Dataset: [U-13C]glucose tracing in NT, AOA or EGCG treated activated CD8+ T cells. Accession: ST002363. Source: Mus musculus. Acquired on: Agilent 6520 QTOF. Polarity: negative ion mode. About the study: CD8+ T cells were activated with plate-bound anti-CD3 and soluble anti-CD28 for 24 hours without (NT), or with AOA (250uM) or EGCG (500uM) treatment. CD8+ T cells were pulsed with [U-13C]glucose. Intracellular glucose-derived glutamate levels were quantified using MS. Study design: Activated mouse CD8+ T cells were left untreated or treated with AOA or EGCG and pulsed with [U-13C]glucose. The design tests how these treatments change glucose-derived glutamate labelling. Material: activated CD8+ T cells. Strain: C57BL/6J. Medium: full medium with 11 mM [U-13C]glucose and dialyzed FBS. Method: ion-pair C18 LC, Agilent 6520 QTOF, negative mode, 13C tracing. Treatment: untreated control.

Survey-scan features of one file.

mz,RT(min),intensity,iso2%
389.000,1.50,1.8e3,-
363.008,1.50,1.6e3,-
425.001,1.50,1.6e3,101
503.006,1.50,1.2e3,-
238.993,1.51,2.3e3,-
333.005,1.51,2.1e3,-
455.006,1.51,1.9e3,-
274.993,1.51,1.3e3,-
527.014,1.51,1.2e3,-
321.004,1.51,2.0e3,-
409.005,1.51,1.7e3,-
299.000,1.51,1.7e3,-
180.986,1.51,1.6e3,-
497.019,1.51,1.2e3,-
277.144,1.51,4.3e3,-
375.002,1.51,2.7e3,-
367.002,1.51,1.7e3,-
447.009,1.51,1.7e3,-
313.002,1.51,1.7e3,-
267.000,1.51,1.7e3,-
489.005,1.51,1.4e3,-
341.001,1.52,3.2e3,-
360.997,1.52,2.6e3,-
260.994,1.52,1.5e3,-
425.009,1.52,1.4e3,-
162.998,1.52,1.2e3,-
361.000,1.52,2.7e3,-
329.000,1.52,1.8e3,-
138.020,1.53,3.9e3,-
337.010,1.53,2.6e3,-
433.013,1.53,1.7e3,-
349.002,1.53,1.7e3,-
449.013,1.53,1.6e3,-
195.810,1.53,4.5e3,-
199.804,1.53,2.7e3,-
435.007,1.53,2.0e3,-
246.999,1.53,2.0e3,-
408.999,1.53,1.8e3,-
443.008,1.53,1.4e3,-
535.013,1.53,1.3e3,-
191.009,1.53,1.2e3,-
264.995,1.54,3.2e3,-
226.991,1.54,3.7e3,-
310.998,1.54,1.9e3,-
210.998,1.54,1.3e3,-
262.997,1.55,2.0e3,-
353.004,1.55,1.9e3,-
283.003,1.55,1.6e3,-
254.147,1.55,1.2e3,-
252.998,1.55,1.6e3,-
209.154,1.55,1.2e3,-
463.011,1.55,1.6e3,-
447.010,1.55,1.6e3,-
236.991,1.55,1.5e3,-
417.009,1.56,2.4e3,-
407.003,1.56,2.1e3,-
283.008,1.56,1.6e3,-
531.008,1.56,1.3e3,-
563.012,1.56,1.2e3,-
134.864,1.56,2.3e3,-
469.013,1.56,2.2e3,-
327.001,1.56,2.1e3,-
495.013,1.56,1.6e3,-
491.010,1.56,1.6e3,-
461.011,1.56,1.4e3,-
325.003,1.57,2.3e3,-
385.003,1.57,2.3e3,-
132.866,1.57,2.2e3,-
274.996,1.57,2.0e3,-
431.005,1.57,2.0e3,-
313.004,1.57,1.9e3,-
465.012,1.57,1.8e3,-
481.011,1.57,1.5e3,-
497.015,1.57,1.4e3,-
523.009,1.57,1.2e3,-
525.016,1.57,1.2e3,-
323.006,1.57,3.1e3,-
244.996,1.57,2.7e3,-
251.001,1.57,2.5e3,-
289.005,1.57,2.3e3,-
335.001,1.57,2.0e3,-
345.003,1.57,2.0e3,-
413.007,1.57,1.9e3,-
299.003,1.57,1.8e3,-
246.997,1.57,1.8e3,-
457.008,1.57,1.8e3,-
347.002,1.57,1.8e3,-
365.010,1.57,1.7e3,-
483.014,1.57,1.7e3,-
519.015,1.57,1.7e3,-
117.019,1.57,1.6e3,-
293.000,1.57,1.5e3,-
551.015,1.57,1.4e3,-
475.004,1.57,1.4e3,-
517.012,1.57,1.3e3,-
330.999,1.57,2.2e3,-
369.010,1.57,2.2e3,-
287.002,1.57,2.1e3,-
399.007,1.57,2.1e3,-
311.000,1.57,1.9e3,-
